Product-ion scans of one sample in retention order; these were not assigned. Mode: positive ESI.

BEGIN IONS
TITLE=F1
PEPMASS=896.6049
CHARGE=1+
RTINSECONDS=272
184.073 999
86.097 196
125.000 108
838.554 94
185.077 87
837.555 59
839.559 32
104.107 22
186.078 20
71.074 15
87.100 14
95.016 10
END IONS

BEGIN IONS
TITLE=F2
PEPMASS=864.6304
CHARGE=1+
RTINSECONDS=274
184.073 999
86.097 199
125.000 107
185.077 50
60.082 39
104.107 21
71.074 17
678.470 16
681.511 11
END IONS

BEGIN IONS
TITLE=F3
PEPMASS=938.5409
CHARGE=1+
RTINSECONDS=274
184.073 999
86.097 242
125.000 111
938.536 97
902.566 87
683.520 86
185.077 59
146.982 33
684.522 31
679.507 30
903.575 29
95.016 29
71.074 27
104.108 23
147.047 23
870.528 19
89.060 17
98.985 16
843.481 13
67.055 12
END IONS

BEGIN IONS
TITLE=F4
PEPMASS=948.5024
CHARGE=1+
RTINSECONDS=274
184.073 999
86.097 240
948.500 140
125.000 115
185.077 47
912.521 33
890.548 31
95.016 27
147.047 27
104.107 24
198.089 23
89.060 20
71.074 19
98.984 18
END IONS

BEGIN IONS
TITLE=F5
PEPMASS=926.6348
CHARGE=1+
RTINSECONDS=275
184.073 999
86.097 189
868.582 127
125.000 103
185.077 49
869.588 44
104.107 18
71.074 16
858.529 16
147.047 16
95.016 14
639.490 12
832.601 12
98.984 11
END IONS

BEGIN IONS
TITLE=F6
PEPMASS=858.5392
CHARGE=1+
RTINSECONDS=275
184.073 999
86.097 212
125.000 113
858.535 95
639.494 53
185.077 48
60.082 31
146.982 29
640.498 20
782.562 20
104.107 17
71.073 16
799.456 15
END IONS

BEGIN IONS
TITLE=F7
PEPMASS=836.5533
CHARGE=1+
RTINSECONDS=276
184.073 999
86.097 175
836.554 118
125.000 102
185.077 39
60.082 32
104.107 16
71.073 14
END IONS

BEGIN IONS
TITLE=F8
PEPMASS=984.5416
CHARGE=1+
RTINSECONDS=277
184.073 999
984.544 229
86.097 199
125.000 121
185.077 55
71.074 23
98.985 21
104.107 14
87.100 13
END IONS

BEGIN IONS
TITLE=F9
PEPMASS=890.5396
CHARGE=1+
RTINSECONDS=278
184.073 999
86.097 186
890.543 153
125.000 109
185.077 39
671.521 22
104.107 16
71.074 15
END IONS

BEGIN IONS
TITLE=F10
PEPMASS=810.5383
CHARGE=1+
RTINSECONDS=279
184.073 999
86.097 168
810.540 131
125.000 96
185.077 33
60.082 29
71.073 13
104.107 12
98.984 11
END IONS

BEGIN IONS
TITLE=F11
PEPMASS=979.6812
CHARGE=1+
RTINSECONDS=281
184.073 999
509.324 435
86.097 232
125.000 139
944.554 81
510.328 76
198.089 38
104.107 29
185.077 14
912.522 13
98.985 12
END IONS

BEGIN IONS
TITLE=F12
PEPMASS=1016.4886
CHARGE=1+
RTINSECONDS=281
184.073 999
1016.488 266
86.097 264
125.000 155
198.089 69
185.077 39
71.074 17
104.108 17
98.984 14
95.086 12
END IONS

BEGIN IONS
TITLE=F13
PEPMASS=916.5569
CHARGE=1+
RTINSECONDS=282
184.073 999
86.097 198
125.000 107
916.557 105
880.581 39
185.077 35
848.557 27
71.073 18
104.107 16
98.984 14
881.586 11
END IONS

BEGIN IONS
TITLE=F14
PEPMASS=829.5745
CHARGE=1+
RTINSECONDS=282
184.073 999
86.097 232
125.000 109
219.175 59
829.573 54
185.077 51
60.081 43
647.519 39
104.107 27
186.078 11
71.073 10
779.532 10
END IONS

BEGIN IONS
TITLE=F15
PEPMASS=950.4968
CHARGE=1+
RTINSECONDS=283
184.073 999
86.097 243
950.505 201
125.000 129
185.077 48
914.527 46
198.089 28
71.073 20
104.107 18
915.544 16
913.526 15
98.984 15
912.519 11
END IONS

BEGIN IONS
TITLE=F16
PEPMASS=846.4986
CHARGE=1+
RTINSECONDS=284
184.073 999
86.097 196
125.000 101
185.077 64
846.508 47
60.082 37
104.107 20
71.074 15
87.101 10
END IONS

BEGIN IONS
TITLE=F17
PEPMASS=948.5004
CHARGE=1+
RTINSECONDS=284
184.073 999
86.097 266
948.505 191
125.000 121
185.077 45
198.089 40
912.523 39
71.074 21
98.985 20
104.107 19
147.047 15
91.929 10
END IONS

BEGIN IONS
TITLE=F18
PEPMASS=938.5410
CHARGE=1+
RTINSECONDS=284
184.073 999
86.097 218
938.541 157
125.000 121
683.520 45
185.077 34
902.564 26
104.107 22
71.074 22
146.982 21
98.984 16
684.527 16
469.331 15
95.016 13
89.060 12
END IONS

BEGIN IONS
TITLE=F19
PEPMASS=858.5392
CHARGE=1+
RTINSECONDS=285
184.073 999
86.097 222
125.000 106
858.533 90
185.077 52
60.082 39
639.493 29
146.982 24
71.074 19
104.107 17
87.100 11
147.047 11
640.503 10
98.985 10
END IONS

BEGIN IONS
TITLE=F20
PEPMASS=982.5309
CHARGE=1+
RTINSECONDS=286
184.073 999
86.097 209
982.536 132
125.000 125
185.077 50
946.551 39
198.089 35
71.074 23
98.985 22
945.552 17
104.107 17
944.550 14
87.100 13
914.534 12
947.558 11
139.016 11
END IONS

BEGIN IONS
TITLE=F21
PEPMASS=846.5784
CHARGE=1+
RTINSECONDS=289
184.073 999
86.097 191
125.000 102
846.583 50
185.077 49
60.082 29
104.108 20
71.074 20
663.491 16
87.100 11
END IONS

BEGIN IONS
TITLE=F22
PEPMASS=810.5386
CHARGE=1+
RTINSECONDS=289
184.073 999
86.097 174
125.000 101
810.537 80
185.077 40
60.082 32
792.586 20
104.108 16
71.073 12
98.985 11
END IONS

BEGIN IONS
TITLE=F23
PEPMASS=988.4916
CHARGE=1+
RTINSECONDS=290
184.073 999
86.097 217
988.494 212
125.000 136
185.077 56
71.074 24
98.985 20
104.107 12
87.100 11
198.089 11
END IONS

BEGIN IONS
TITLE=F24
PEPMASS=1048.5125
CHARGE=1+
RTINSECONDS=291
184.073 999
1048.515 232
86.097 231
125.000 148
185.077 48
98.985 29
198.089 24
104.108 21
990.491 15
87.100 12
END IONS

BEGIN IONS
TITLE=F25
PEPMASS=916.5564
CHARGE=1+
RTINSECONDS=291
184.073 999
86.097 194
916.558 132
125.000 112
185.077 45
104.108 18
71.074 18
880.571 16
98.985 12
848.548 11
878.565 10
END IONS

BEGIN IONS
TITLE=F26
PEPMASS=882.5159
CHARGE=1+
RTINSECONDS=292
184.073 999
86.097 228
125.000 113
882.513 103
185.077 56
824.571 42
823.576 26
663.494 24
104.107 21
71.074 17
146.982 16
846.532 15
806.572 14
87.100 13
186.077 12
147.047 11
95.016 11
END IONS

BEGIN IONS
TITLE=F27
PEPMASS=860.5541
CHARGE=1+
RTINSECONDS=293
184.073 999
86.097 195
125.000 102
185.077 53
60.082 34
801.584 19
104.107 18
802.590 18
71.074 17
END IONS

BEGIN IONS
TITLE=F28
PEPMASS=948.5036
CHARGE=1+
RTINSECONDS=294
184.073 999
86.097 232
125.000 132
948.498 114
185.077 53
912.527 45
890.546 36
198.089 29
71.074 23
147.047 22
104.107 20
98.985 19
89.060 17
95.016 14
876.541 13
END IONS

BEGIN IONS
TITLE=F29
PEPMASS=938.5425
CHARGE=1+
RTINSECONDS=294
184.073 999
86.097 239
938.538 167
125.000 118
683.520 67
185.076 46
146.982 35
879.465 24
902.556 22
71.073 20
98.984 20
147.047 19
681.508 18
95.016 17
104.107 16
679.506 14
684.525 13
87.100 13
81.070 13
89.060 11
END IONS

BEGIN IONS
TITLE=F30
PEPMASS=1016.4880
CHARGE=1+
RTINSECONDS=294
184.073 999
1016.490 248
86.097 241
125.000 130
185.077 58
198.089 54
71.074 27
98.985 20
104.108 19
95.016 18
87.100 13
147.047 13
END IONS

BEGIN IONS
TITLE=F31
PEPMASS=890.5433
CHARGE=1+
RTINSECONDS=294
184.073 999
86.097 197
890.545 115
125.000 100
185.077 41
671.523 32
104.107 18
71.074 16
146.982 15
END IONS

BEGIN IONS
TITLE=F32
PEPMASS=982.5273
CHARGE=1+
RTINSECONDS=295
184.073 999
86.097 227
125.000 142
982.530 140
185.077 55
946.553 42
198.089 37
98.985 22
71.074 21
104.107 19
945.557 18
944.556 16
914.526 12
947.559 11
87.100 10
END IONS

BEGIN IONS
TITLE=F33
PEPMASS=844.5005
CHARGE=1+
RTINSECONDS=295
184.073 999
86.097 201
125.000 103
844.495 87
185.077 42
60.082 39
104.107 18
71.074 15
661.479 14
END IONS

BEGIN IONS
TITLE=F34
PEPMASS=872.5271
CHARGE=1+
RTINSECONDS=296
184.073 999
86.097 204
125.000 108
185.077 51
814.557 21
104.107 17
71.074 12
813.561 12
98.985 10
END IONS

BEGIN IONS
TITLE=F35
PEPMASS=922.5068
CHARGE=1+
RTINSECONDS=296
184.073 999
86.097 185
125.000 114
185.077 65
922.505 53
848.556 36
886.532 26
850.560 24
849.559 21
104.107 18
71.074 14
186.078 13
885.536 12
98.985 12
87.100 12
854.501 11
END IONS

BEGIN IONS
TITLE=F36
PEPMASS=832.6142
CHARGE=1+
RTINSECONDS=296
184.073 999
86.097 168
774.563 152
125.000 84
775.567 46
60.082 31
185.077 28
832.608 20
104.107 15
71.074 12
END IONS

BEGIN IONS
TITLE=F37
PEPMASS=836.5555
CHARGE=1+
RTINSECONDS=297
184.073 999
86.097 188
125.000 101
836.551 95
185.077 43
60.082 39
800.577 39
104.107 17
71.074 12
801.581 12
END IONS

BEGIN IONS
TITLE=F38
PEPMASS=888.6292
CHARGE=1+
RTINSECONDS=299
184.073 999
86.097 190
125.000 100
824.579 68
185.077 40
825.585 22
71.074 17
104.107 15
END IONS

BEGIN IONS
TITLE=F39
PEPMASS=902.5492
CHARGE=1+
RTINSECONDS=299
184.073 999
86.097 177
844.499 131
125.000 104
902.543 50
845.504 43
185.077 37
104.107 16
95.016 16
147.047 16
834.563 15
71.074 12
866.590 11
98.984 11
END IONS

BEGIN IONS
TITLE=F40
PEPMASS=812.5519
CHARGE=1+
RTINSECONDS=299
184.073 999
86.097 185
125.000 102
812.555 78
185.077 39
60.082 38
780.555 37
104.107 14
781.560 14
END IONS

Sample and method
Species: Homo sapiens
Preparation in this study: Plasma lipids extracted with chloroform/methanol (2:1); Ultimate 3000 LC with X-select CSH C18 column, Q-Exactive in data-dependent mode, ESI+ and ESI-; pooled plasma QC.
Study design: Plasma lipidomics to find lipid biomarkers for non-invasive diagnosis of malignant brain gliomas versus healthy controls. Untargeted LC-MS discovery cohort was analysed, with pooled plasma QC samples run throughout.
Extract: chloroform/methanol (2:1)
Material: plasma
Project: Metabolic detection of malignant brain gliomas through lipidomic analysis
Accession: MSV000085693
